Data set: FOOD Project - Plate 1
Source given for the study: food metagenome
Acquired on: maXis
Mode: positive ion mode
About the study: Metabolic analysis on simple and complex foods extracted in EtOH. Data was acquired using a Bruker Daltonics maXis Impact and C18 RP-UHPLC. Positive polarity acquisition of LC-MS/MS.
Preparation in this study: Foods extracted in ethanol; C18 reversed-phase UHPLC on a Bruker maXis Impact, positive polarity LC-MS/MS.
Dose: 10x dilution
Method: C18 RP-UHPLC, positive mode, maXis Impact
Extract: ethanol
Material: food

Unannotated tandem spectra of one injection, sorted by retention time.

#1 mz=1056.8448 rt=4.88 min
136.0733 (993), 169.1309 (999), 197.1251 (894), 213.1565 (593), 231.1667 (898), 310.2074 (845), 441.3006 (895), 730.9435 (873), 731.4452 (714), 921.8307 (627)

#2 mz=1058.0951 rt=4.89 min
136.0737 (940), 169.1307 (999), 197.1252 (893), 231.1669 (955), 310.2076 (822), 441.3004 (838), 730.9438 (901), 731.4462 (720), 921.5010 (551), 921.8310 (709)

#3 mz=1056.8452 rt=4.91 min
136.0736 (838), 169.1309 (999), 197.1250 (870), 213.1564 (569), 231.1671 (809), 310.2081 (779), 441.2999 (793), 730.9450 (707), 731.4464 (587), 921.8317 (531)

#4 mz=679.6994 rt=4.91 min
129.1001 (328), 136.0733 (161), 142.0847 (106), 187.1047 (999), 188.1085 (92), 215.0997 (123), 242.1824 (92), 260.1931 (231), 608.0037 (143), 608.3365 (177)

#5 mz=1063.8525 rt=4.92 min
136.0738 (974), 169.1310 (995), 185.1622 (594), 197.1257 (980), 231.1670 (999), 310.2077 (985), 441.2997 (860), 730.9451 (863), 731.4466 (712), 931.1776 (639)

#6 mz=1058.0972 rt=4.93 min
86.0956 (561), 136.0735 (831), 169.1308 (999), 197.1251 (810), 231.1666 (802), 292.1245 (513), 310.2077 (819), 441.3009 (764), 730.9446 (812), 731.4439 (517)

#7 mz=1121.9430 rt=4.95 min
120.0787 (583), 136.0742 (522), 217.1292 (508), 245.1233 (448), 261.1564 (999), 292.1242 (442), 374.2386 (891), 421.1654 (491), 441.2990 (666), 794.3992 (916)

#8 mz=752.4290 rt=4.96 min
70.0653 (221), 86.0953 (515), 120.0793 (341), 136.0735 (252), 183.1465 (205), 231.1663 (770), 233.1612 (667), 261.1558 (999), 292.1246 (213), 374.2386 (490)

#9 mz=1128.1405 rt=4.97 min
233.1609 (156), 261.1552 (470), 374.2383 (415), 421.1655 (149), 441.3002 (289), 537.2982 (133), 665.3562 (168), 794.3973 (419), 795.4001 (186), 1128.1436 (999)

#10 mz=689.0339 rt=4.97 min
86.0955 (140), 136.0730 (354), 142.0828 (112), 187.1053 (999), 188.1080 (111), 288.1952 (113), 469.7319 (105), 470.2318 (132), 514.3610 (144), 642.4142 (173)

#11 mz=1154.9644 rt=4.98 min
441.3013 (936), 604.3077 (999), 677.8406 (760), 730.9431 (733), 731.4470 (663), 734.3832 (935), 734.8844 (702), 1001.0057 (762), 1001.5086 (793), 1151.6831 (793)

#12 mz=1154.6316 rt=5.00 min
441.2993 (966), 604.3093 (999), 677.8428 (862), 678.3418 (601), 730.9421 (789), 731.4457 (679), 734.3851 (872), 1001.0045 (661), 1001.5072 (723), 1151.6790 (808)

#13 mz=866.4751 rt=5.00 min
86.0954 (559), 120.0789 (489), 136.0739 (672), 143.1152 (815), 169.1305 (596), 171.1113 (508), 231.1662 (999), 483.7412 (522), 519.2525 (750), 604.3063 (670)

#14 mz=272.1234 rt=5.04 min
103.0528 (59), 105.0450 (45), 105.0679 (999), 106.0723 (60), 151.0384 (55), 168.0623 (43), 170.0937 (76), 188.1040 (700), 189.1085 (88), 272.1238 (242)

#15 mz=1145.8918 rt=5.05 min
226.1145 (485), 296.1940 (507), 340.1566 (999), 453.2390 (480), 471.3197 (486), 541.2906 (748), 840.4727 (892), 840.9749 (817), 926.4899 (536), 935.5445 (473)

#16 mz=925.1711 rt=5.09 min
120.0785 (352), 136.0736 (292), 183.1467 (336), 197.1244 (250), 227.1008 (354), 298.1723 (277), 340.1815 (252), 489.2318 (293), 583.3157 (563), 921.9986 (999)

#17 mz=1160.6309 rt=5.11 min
197.1222 (259), 244.1606 (300), 296.1893 (290), 340.1587 (232), 499.2805 (350), 566.3190 (247), 662.3415 (341), 726.8906 (999), 727.3943 (742), 727.8952 (371)

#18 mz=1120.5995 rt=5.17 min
120.0790 (665), 169.1311 (499), 181.0942 (564), 183.1477 (491), 211.1414 (650), 231.1671 (639), 280.1615 (559), 298.1708 (999), 726.8936 (493), 859.4423 (571)

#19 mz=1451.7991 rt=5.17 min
244.1614 (293), 296.1921 (331), 395.2616 (368), 541.2894 (709), 726.8909 (999), 727.3927 (690), 727.8940 (284), 924.0194 (254), 935.5475 (266), 988.5443 (365)

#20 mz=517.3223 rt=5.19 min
126.0194 (160), 148.0024 (134), 208.0596 (71), 339.2639 (170), 340.2628 (63), 464.2763 (999), 465.2803 (291), 466.2810 (70), 482.2853 (59), 486.2604 (82)

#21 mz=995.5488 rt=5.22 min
120.0788 (999), 136.0744 (460), 169.1300 (461), 183.1459 (884), 211.1412 (625), 231.1673 (604), 280.1607 (686), 298.1705 (968), 323.1684 (501), 859.4456 (500)

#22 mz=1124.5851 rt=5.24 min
183.1462 (450), 199.1052 (434), 200.1010 (406), 227.1006 (492), 298.1719 (620), 340.1801 (411), 489.2296 (999), 490.2317 (333), 583.3160 (742), 861.4311 (343)

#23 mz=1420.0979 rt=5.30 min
227.0992 (355), 340.1827 (282), 489.2306 (999), 490.2335 (227), 541.2925 (180), 583.3165 (645), 584.3166 (188), 662.3462 (256), 1071.5453 (587), 1072.5496 (306)

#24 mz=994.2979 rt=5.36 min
86.0953 (537), 120.0790 (684), 136.0744 (656), 183.1466 (665), 211.1403 (612), 227.1010 (821), 298.1718 (744), 340.1643 (500), 489.2319 (997), 583.3170 (999)

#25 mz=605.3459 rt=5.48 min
229.1513 (924), 230.1541 (139), 236.1253 (680), 237.1260 (125), 264.1188 (999), 265.1209 (108), 293.1817 (185), 349.2065 (147), 377.2032 (301), 378.2037 (74)

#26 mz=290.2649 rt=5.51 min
88.0745 (116), 118.0844 (54), 242.2448 (999), 243.2493 (95), 290.2647 (300)

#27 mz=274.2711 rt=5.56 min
88.0753 (92), 100.0746 (45), 102.0903 (58), 106.0848 (55), 254.2448 (405), 255.2476 (110), 256.2626 (157), 272.2516 (71), 274.2704 (999)

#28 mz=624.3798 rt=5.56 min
477.9826 (40), 539.9996 (106), 558.0095 (33), 622.0219 (999)

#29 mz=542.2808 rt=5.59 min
186.0889 (146), 214.0853 (151), 232.0942 (457), 270.1099 (999), 271.1134 (153), 298.1049 (753), 299.1066 (216), 299.1715 (202), 327.1667 (434), 328.1665 (137)

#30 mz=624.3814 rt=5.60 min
477.9847 (39), 539.9991 (108), 558.0123 (42), 622.0220 (999)

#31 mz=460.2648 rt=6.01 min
91.0511 (41), 107.0838 (116), 111.0421 (54), 119.0848 (999), 120.0872 (96), 135.0791 (444), 136.0795 (76), 281.1332 (47), 415.2106 (35)

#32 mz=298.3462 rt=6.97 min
149.0100 (45), 158.1895 (138), 186.2213 (136), 298.3441 (999)

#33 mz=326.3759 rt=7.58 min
186.2224 (204), 326.3785 (999)

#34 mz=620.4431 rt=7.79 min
393.9677 (153), 413.9727 (119), 415.9697 (93), 455.9850 (155), 475.9928 (171), 477.9867 (334), 540.0044 (999), 541.0037 (92), 558.0145 (274), 620.4429 (270)

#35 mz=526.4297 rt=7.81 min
89.0603 (504), 133.0849 (999), 134.0875 (70), 177.1108 (611), 239.1503 (61), 283.1752 (72), 284.1784 (63), 327.2009 (533), 328.2078 (80)

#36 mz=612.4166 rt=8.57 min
447.2917 (61), 505.3357 (71), 563.3688 (45), 612.4161 (999)

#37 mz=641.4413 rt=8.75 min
117.0906 (78), 175.1299 (67), 389.2516 (72), 447.2942 (70), 505.3266 (40), 641.4362 (999)

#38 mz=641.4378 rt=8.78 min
117.0910 (31), 175.1340 (90), 389.2480 (52), 447.2909 (52), 448.3019 (34), 505.3359 (65), 563.3881 (29), 641.4354 (999)

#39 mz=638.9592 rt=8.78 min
115.0748 (382), 117.0920 (999), 186.1234 (540), 303.1395 (425), 331.2045 (478), 389.2501 (803), 447.2805 (989), 448.2975 (373), 505.3355 (794), 621.4187 (526)

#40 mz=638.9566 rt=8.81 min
117.0894 (699), 175.1322 (624), 242.8482 (375), 389.2521 (412), 447.2913 (999), 505.3317 (555)

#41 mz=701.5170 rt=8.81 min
109.0995 (55), 137.1333 (50), 263.2374 (47), 313.2751 (126), 337.2697 (45), 573.4875 (151), 574.4890 (62), 575.5051 (999), 576.5063 (299), 577.5167 (101)

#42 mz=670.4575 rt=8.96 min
87.0442 (37), 117.0881 (49), 157.1043 (45), 186.1255 (50), 389.2473 (44), 447.2917 (97), 505.3300 (70), 563.3786 (65), 621.4221 (39), 670.4597 (999)

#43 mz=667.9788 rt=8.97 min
117.0915 (849), 175.1317 (742), 186.1231 (561), 313.2003 (622), 331.2085 (506), 389.2506 (999), 447.2907 (990), 505.3411 (738), 563.3737 (497), 621.4243 (549)

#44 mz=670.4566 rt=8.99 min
117.0921 (68), 175.1325 (30), 313.1987 (34), 389.2537 (33), 390.2550 (25), 447.2965 (44), 505.3340 (64), 563.3759 (47), 621.4163 (58), 670.4573 (999)

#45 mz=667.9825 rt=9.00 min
80.9488 (337), 117.0912 (559), 175.1330 (721), 233.1726 (392), 331.2088 (364), 389.2527 (999), 447.2919 (791), 505.3400 (853), 506.3390 (468), 563.3690 (440)

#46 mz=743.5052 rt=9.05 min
117.0905 (70), 148.9980 (80), 175.1325 (56), 447.2910 (53), 467.2545 (60), 489.2298 (52), 599.5044 (127), 601.5205 (307), 602.5211 (109), 743.5082 (999)

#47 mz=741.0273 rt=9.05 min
175.1331 (333), 233.1738 (293), 301.2153 (289), 447.2974 (313), 599.4972 (310), 601.5195 (999), 602.5310 (367), 621.4143 (262), 651.4340 (293), 738.5009 (343)

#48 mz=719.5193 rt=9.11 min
95.0846 (79), 109.0995 (73), 148.9979 (355), 175.1333 (67), 263.2379 (83), 573.4862 (85), 575.5030 (999), 576.5071 (317), 577.5057 (86), 597.4879 (216)

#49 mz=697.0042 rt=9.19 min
117.0890 (166), 175.1325 (218), 389.2482 (202), 447.2911 (194), 505.3393 (227), 563.3816 (170), 573.4894 (200), 575.5052 (999), 576.5063 (153), 621.4111 (172)

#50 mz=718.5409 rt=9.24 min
95.0861 (59), 148.9987 (346), 183.0416 (74), 239.2370 (115), 263.2404 (74), 573.4902 (121), 575.5031 (999), 576.5052 (442), 577.5112 (92), 597.4834 (166)

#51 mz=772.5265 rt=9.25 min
172.1111 (42), 184.0726 (52), 233.1746 (37), 389.2521 (55), 447.2931 (63), 505.3430 (45), 563.3714 (38), 593.3832 (39), 769.4753 (68), 772.5269 (999)

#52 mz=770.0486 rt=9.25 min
117.0904 (999), 157.1175 (569), 186.1228 (666), 195.0069 (589), 419.2638 (466), 477.3105 (563), 535.3426 (487), 593.3841 (518), 679.4635 (512), 709.4833 (507)

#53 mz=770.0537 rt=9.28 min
117.0891 (999), 170.9805 (422), 195.0014 (502), 447.2842 (588), 469.2738 (417), 535.3461 (892)

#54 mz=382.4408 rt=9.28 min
382.4413 (999)

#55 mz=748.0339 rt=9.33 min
117.0915 (112), 148.9972 (658), 467.2498 (141), 489.2365 (112), 601.5228 (445), 602.5248 (309), 623.5004 (286), 624.5101 (126), 745.4786 (999), 746.4861 (487)

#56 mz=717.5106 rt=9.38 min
117.0918 (71), 148.9994 (71), 175.1358 (59), 183.0425 (63), 233.1762 (77), 389.2490 (73), 573.4894 (63), 575.5042 (999), 576.5112 (360), 577.5087 (100)

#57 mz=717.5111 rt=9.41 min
117.0908 (93), 148.9967 (70), 239.2361 (79), 389.2525 (114), 447.2948 (72), 505.3321 (66), 573.4880 (57), 575.5048 (999), 576.5045 (337), 577.5054 (76)

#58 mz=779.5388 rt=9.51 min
146.9834 (46), 375.2316 (63), 389.2562 (51), 433.2755 (53), 491.3165 (63), 549.3580 (64), 563.3772 (46), 607.4053 (55), 621.4142 (59), 779.5367 (999)

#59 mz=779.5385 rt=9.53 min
117.0897 (75), 375.2298 (41), 389.2465 (42), 433.2789 (56), 505.3378 (58), 549.3594 (44), 563.3832 (42), 607.4028 (50), 723.4863 (45), 779.5347 (999)

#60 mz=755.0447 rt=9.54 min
117.0924 (314), 157.1232 (429), 175.1301 (348), 184.0733 (999), 337.1660 (701), 389.2497 (508), 447.2945 (707), 563.3779 (401), 737.5084 (348), 751.5067 (365)

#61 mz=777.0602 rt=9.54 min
81.0299 (572), 117.0918 (579), 176.1397 (565), 233.1726 (688), 389.2517 (717), 433.2789 (992), 505.3406 (615), 549.3633 (746), 563.3703 (666), 607.4017 (999)

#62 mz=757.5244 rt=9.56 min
175.1312 (65), 184.0733 (295), 337.1662 (49), 389.2547 (50), 447.2920 (87), 505.3338 (66), 563.3745 (44), 621.4191 (51), 679.4642 (39), 757.5211 (999)

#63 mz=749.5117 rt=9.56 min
148.9971 (999), 467.2565 (166), 505.3350 (143), 601.5186 (213), 621.4927 (145), 623.5024 (498), 624.5094 (232), 746.4843 (536), 747.4850 (220), 749.5162 (636)

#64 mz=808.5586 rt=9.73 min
99.0795 (42), 117.0895 (37), 157.1028 (50), 186.1251 (37), 389.2509 (55), 433.2804 (48), 505.3382 (43), 745.4778 (70), 806.5750 (37), 808.5564 (999)

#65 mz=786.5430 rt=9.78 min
117.0903 (64), 175.1357 (49), 184.0749 (211), 331.2092 (36), 389.2484 (58), 447.2951 (65), 563.3846 (103), 621.4178 (51), 679.4594 (54), 786.5449 (999)

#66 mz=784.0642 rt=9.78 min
115.0761 (245), 117.0904 (497), 175.1324 (333), 184.0742 (999), 313.2033 (227), 389.2552 (393), 447.2950 (495), 505.3346 (304), 563.3752 (234), 621.4163 (252)

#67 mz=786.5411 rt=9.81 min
117.0897 (47), 184.0735 (129), 186.1271 (49), 389.2508 (89), 447.2945 (62), 505.3359 (47), 563.3796 (79), 621.4200 (48), 679.4572 (68), 786.5424 (999)

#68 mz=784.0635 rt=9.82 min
117.0917 (334), 175.1344 (420), 184.0731 (999), 186.1231 (439), 389.2506 (428), 447.2914 (586), 505.3363 (425), 563.3781 (301), 621.4155 (347), 679.4579 (454)

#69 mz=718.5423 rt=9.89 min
95.0851 (59), 148.9979 (404), 183.0419 (58), 263.2351 (78), 313.2739 (101), 573.4828 (82), 575.5047 (999), 576.5045 (365), 577.5046 (109), 597.4882 (202)

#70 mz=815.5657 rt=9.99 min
117.0919 (59), 175.1335 (67), 186.1251 (87), 389.2534 (61), 447.2923 (81), 505.3382 (80), 563.3709 (64), 621.4212 (69), 795.5462 (63), 815.5648 (999)

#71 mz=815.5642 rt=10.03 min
117.0892 (78), 186.1272 (112), 447.2949 (66), 505.3368 (56), 563.3880 (64), 621.4163 (64), 679.4575 (61), 737.5015 (65), 745.4762 (70), 815.5663 (999)

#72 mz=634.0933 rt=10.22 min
115.0765 (50), 175.1308 (48), 359.2281 (48), 389.2458 (49), 475.8098 (47), 634.0902 (999)

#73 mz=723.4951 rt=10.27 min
148.9982 (999), 167.0071 (99), 467.2567 (90), 575.5070 (268), 576.5075 (177), 597.4871 (686), 598.4899 (328), 601.5182 (183), 721.4792 (92), 723.4975 (902)

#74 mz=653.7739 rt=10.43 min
117.0910 (57), 233.1767 (55), 446.2844 (60), 579.3649 (64), 621.4170 (71), 653.7790 (999)

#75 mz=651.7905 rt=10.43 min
175.1336 (999)

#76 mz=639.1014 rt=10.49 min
331.2059 (48), 447.2928 (54), 639.1030 (999)

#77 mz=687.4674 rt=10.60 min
447.2918 (57), 687.4604 (999)

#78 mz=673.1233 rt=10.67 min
505.3372 (73), 673.1258 (999)

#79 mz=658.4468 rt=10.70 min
331.2099 (43), 658.4474 (999)

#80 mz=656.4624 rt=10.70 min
482.3058 (999)

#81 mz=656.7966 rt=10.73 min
117.0921 (999), 402.2648 (655), 409.2654 (778), 477.3036 (884), 621.4167 (712)

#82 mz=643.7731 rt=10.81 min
643.4357 (616), 643.7737 (999), 644.1088 (568)

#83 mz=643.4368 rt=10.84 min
371.2372 (51), 563.3798 (67), 621.4102 (71), 643.4382 (999)

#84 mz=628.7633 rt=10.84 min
621.4194 (53), 628.7609 (999)

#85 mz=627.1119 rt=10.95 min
117.0925 (317), 129.9894 (285), 438.2847 (546), 447.2944 (282), 505.3326 (452), 563.3781 (491), 621.4250 (355), 624.0388 (999)

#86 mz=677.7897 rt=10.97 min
677.4050 (69), 677.4603 (722), 677.6921 (41), 677.7954 (999), 678.1324 (530)

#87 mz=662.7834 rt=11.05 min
129.9906 (192), 662.7830 (999)

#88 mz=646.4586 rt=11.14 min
380.2434 (656), 389.2515 (630), 409.2645 (656), 438.7921 (503), 447.3000 (999), 467.3051 (560), 621.4308 (738)

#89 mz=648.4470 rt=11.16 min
215.1427 (48), 389.2461 (40), 409.2650 (45), 409.7751 (44), 438.2845 (49), 447.2929 (35), 467.3119 (60), 505.3380 (54), 621.4137 (58), 648.4400 (999)

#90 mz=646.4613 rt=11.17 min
99.0800 (678), 157.1220 (739), 380.2469 (895), 389.2532 (921), 409.2721 (764), 447.2918 (886), 467.3116 (747), 467.8036 (721), 563.3840 (834), 621.4308 (999)

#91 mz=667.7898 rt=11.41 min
129.9873 (55), 351.2217 (45), 409.2657 (96), 563.3813 (52), 667.7922 (999)

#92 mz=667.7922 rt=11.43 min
117.0933 (60), 129.9883 (51), 226.9489 (48), 331.2108 (43), 380.2589 (56), 389.2484 (45), 447.2898 (43), 467.3027 (40), 621.4203 (51), 667.7897 (999)

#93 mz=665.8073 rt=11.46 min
117.0926 (594), 129.9851 (552), 265.9607 (608), 389.2545 (999), 438.7963 (531), 447.2884 (671), 467.8184 (726), 495.2668 (566), 621.4178 (671)

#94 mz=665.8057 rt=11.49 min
129.9875 (433), 158.9639 (433), 226.9507 (999), 265.9655 (457), 389.2536 (438), 400.2693 (404), 495.2601 (738), 505.3256 (500), 563.3720 (466), 663.4564 (414)

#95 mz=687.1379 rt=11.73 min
409.2677 (77), 505.3394 (46), 563.3676 (56), 685.4423 (223), 687.1385 (999)
